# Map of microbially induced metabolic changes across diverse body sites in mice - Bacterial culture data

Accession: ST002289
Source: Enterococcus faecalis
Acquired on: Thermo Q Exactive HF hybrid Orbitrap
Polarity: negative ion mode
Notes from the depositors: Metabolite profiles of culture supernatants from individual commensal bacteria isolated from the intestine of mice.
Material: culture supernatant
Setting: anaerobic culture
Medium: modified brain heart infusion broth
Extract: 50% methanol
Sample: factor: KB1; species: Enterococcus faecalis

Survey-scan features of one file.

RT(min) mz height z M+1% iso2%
3.06 100.952 1.7e4 - - -
3.06 182.045 1.1e4 - - -
3.07 117.019 4.3e4 - - -
3.07 89.030 3.5e4 - - -
3.07 89.017 2.7e4 - - -
3.07 231.043 1.0e4 - - -
3.08 112.985 6.5e4 - - -
3.12 105.960 1.0e5 - - -
3.12 116.928 9.0e4 - - -
3.12 89.040 6.4e4 - - -
3.15 89.039 6.0e4 - - -
3.15 186.954 2.7e4 - - -
3.16 117.055 7.0e4 - - -
3.16 89.018 3.0e4 - - -
3.16 334.106 1.1e4 - - -
3.17 138.019 2.5e4 - - -
3.17 160.061 2.0e4 - - -
3.17 106.041 1.3e4 - - -
3.18 183.113 1.1e4 - - -
3.20 85.012 2.6e4 - - -
3.20 100.914 2.0e4 - - -
3.20 244.075 1.6e4 - - -
3.20 88.800 1.4e4 - - -
3.20 88.803 1.0e4 - - -
3.21 87.008 9.4e4 - - -
3.21 217.011 8.9e4 - - -
3.21 312.119 4.0e4 - - -
3.21 339.116 2.4e4 - - -
3.21 184.934 2.4e4 - - -
3.21 334.100 2.2e4 - - -
3.21 89.249 1.8e4 - - -
3.21 243.084 1.7e4 - - -
3.21 143.034 1.2e4 - - -
3.21 191.972 1.1e4 - - -
3.22 295.090 1.9e4 - - -
3.22 181.939 1.2e4 - - -
3.23 124.001 4.4e4 - - -
3.23 169.025 4.3e4 - - -
3.23 186.954 3.5e4 - - -
3.23 84.990 3.2e4 - - -
3.23 149.027 2.4e4 - - -
3.23 190.949 2.0e4 - - -
3.23 234.975 1.8e4 - - -
3.23 187.021 1.7e4 - - -
3.23 244.849 1.7e4 - - -
3.23 191.007 1.5e4 - - -
3.23 152.032 1.3e4 - - -
3.23 80.011 1.1e4 - - -
3.23 136.892 1.1e4 - - -
3.24 172.985 3.4e4 - - -
3.24 111.019 3.2e4 - - -
3.24 136.051 1.5e4 - - -
3.24 69.009 1.5e4 - - -
3.24 144.990 1.2e4 - - -
3.24 88.803 1.2e4 - - -
3.24 295.946 1.1e4 - - -
3.25 139.944 5.2e4 - - -
3.25 110.035 3.5e4 - - -
3.25 90.029 2.9e4 - - -
3.25 280.079 1.7e4 - - -
3.25 269.024 1.5e4 - - -
3.25 137.891 1.4e4 - - -
3.25 191.019 1.2e4 - - -
3.26 184.061 1.0e4 - - -
3.27 142.928 1.1e5 - - -
3.27 117.019 7.1e4 - - -
3.27 236.816 3.9e4 - - -
3.27 89.031 3.5e4 - - -
3.27 88.800 1.9e4 - - -
3.27 128.928 1.8e4 - - -
3.27 288.874 1.6e4 - - -
3.27 89.249 1.6e4 - - -
3.27 115.943 1.5e4 - - -
3.28 117.919 5.7e4 - - -
3.28 214.107 5.0e4 1 14 -
3.28 146.921 5.0e4 - - -
3.28 356.861 5.0e4 - - -
3.28 201.858 4.8e4 - - -
3.28 186.954 4.2e4 - - -
3.28 244.847 4.1e4 - - -
3.28 89.029 3.8e4 - - -
3.28 297.732 3.3e4 - - -
3.28 295.735 2.8e4 - - -
3.28 194.905 2.8e4 - - -
3.28 235.819 2.5e4 - - -
3.28 351.787 2.1e4 - - -
3.28 343.892 1.9e4 1 32 -
3.28 251.921 1.7e4 - - -
3.28 333.081 1.6e4 - - -
3.28 299.729 1.5e4 - - -
3.28 154.959 1.3e4 - - -
3.28 292.102 1.2e4 - - -
3.28 372.834 1.1e4 - - -
3.28 202.856 1.1e4 - - -
3.28 187.097 1.0e4 - - -
3.29 241.118 4.5e4 - - -
3.29 256.936 4.3e4 - - -
3.29 198.863 2.2e4 - - -
3.29 182.988 2.1e4 - - -
3.29 411.879 1.8e4 - - -
3.29 144.890 1.3e4 - - -
3.29 245.848 1.2e4 - - -
3.29 199.850 1.1e4 - - -
3.30 232.824 1.1e4 - - -
3.31 89.029 4.9e4 - - -
3.31 218.102 2.5e4 - - -
3.31 337.100 2.5e4 - - -
3.31 353.134 2.5e4 - - -
3.31 377.107 1.8e4 - - -
3.31 357.861 1.2e4 - - -
3.32 117.055 9.1e4 - - -
3.32 226.090 8.7e4 1 5 -
3.32 312.835 4.0e4 - - -
3.32 202.040 4.0e4 1 20 -
3.32 89.031 3.9e4 - - -
3.32 186.954 3.7e4 - - -
3.32 89.019 3.6e4 - - -
3.32 230.102 2.3e4 - - -
3.32 261.063 2.2e4 - - -
3.32 117.924 1.8e4 - - -
3.32 198.807 1.5e4 - - -
3.32 144.955 1.3e4 - - -
3.33 115.897 1.4e4 - - -
3.34 117.919 5.3e4 - - -
3.34 89.018 4.1e4 - - -
3.34 100.926 3.2e4 - - -
3.34 349.789 2.0e4 - - -
3.35 204.050 4.6e4 - - -
3.35 310.103 2.6e4 - - -
3.35 309.108 2.2e4 - - -
3.35 316.122 1.4e4 - - -
3.35 263.102 1.4e4 - - -
3.35 227.936 1.2e4 - - -
3.35 226.032 1.1e4 - - -
3.35 250.107 1.1e4 - - -
3.36 89.020 4.6e4 - - -
3.36 89.019 4.4e4 - - -
3.36 89.028 4.2e4 - - -
3.36 89.017 3.7e4 - - -
3.36 243.043 2.0e4 - - -
3.36 115.022 1.6e4 - - -
3.36 144.066 1.4e4 - - -
3.36 279.058 1.4e4 - - -
3.36 325.139 1.3e4 - - -
3.36 437.166 1.1e4 - - -
3.36 145.050 1.0e4 - - -
3.38 89.031 3.9e4 - - -
3.38 323.084 2.7e4 - - -
3.38 318.069 1.1e4 - - -
3.38 118.926 1.1e4 - - -
3.39 293.074 1.4e4 - - -
3.39 167.082 1.0e4 - - -
3.40 276.106 1.7e4 - - -
3.41 229.118 1.1e4 - - -
3.42 146.927 1.5e4 - - -
3.42 430.200 1.1e4 - - -
3.44 83.930 1.1e4 - - -
3.45 109.999 3.2e4 - - -
3.45 250.071 3.0e4 1 17 -
3.45 213.888 2.2e4 - - -
3.45 287.123 1.4e4 - - -
3.46 298.941 8.8e4 - - -
3.46 121.981 3.8e4 - - -
3.46 152.961 2.4e4 - - -
3.46 151.025 1.4e4 - - -
3.46 115.897 1.2e4 - - -
3.47 243.097 6.0e4 1 13 -
3.47 89.029 4.0e4 - - -
3.47 212.055 3.9e4 - - -
3.47 100.914 3.5e4 - - -
3.47 107.956 2.6e4 - - -
3.47 157.025 2.4e4 - - -
3.47 231.966 2.0e4 - - -
3.47 325.100 1.6e4 - - -
3.48 329.134 7.0e4 1 16 -
3.48 89.019 4.1e4 - - -
3.48 380.712 1.2e4 - - -
3.48 273.108 1.1e4 - - -
3.49 89.019 3.0e4 - - -
3.49 158.045 2.3e4 - - -
3.50 113.926 8.9e4 - - -
3.50 68.014 6.9e4 - - -
3.50 226.829 5.7e4 - - -
3.50 226.801 1.8e4 - - -
3.50 170.045 1.0e4 - - -
3.51 247.808 6.5e4 - - -
3.51 318.736 5.6e4 - - -
3.51 224.802 5.4e4 - - -
3.51 266.063 4.3e4 1 15 -
3.51 249.807 3.3e4 - - -
3.51 89.031 3.3e4 - - -
3.51 100.952 3.2e4 - - -
3.51 287.745 2.2e4 - - -
3.51 344.006 1.2e4 - - -
3.51 351.079 1.2e4 - - -
3.53 289.742 1.7e4 - - -
3.53 246.846 1.4e4 - - -
3.53 144.045 1.3e4 - - -
3.53 276.111 1.1e4 - - -
3.54 117.055 6.4e4 - - -
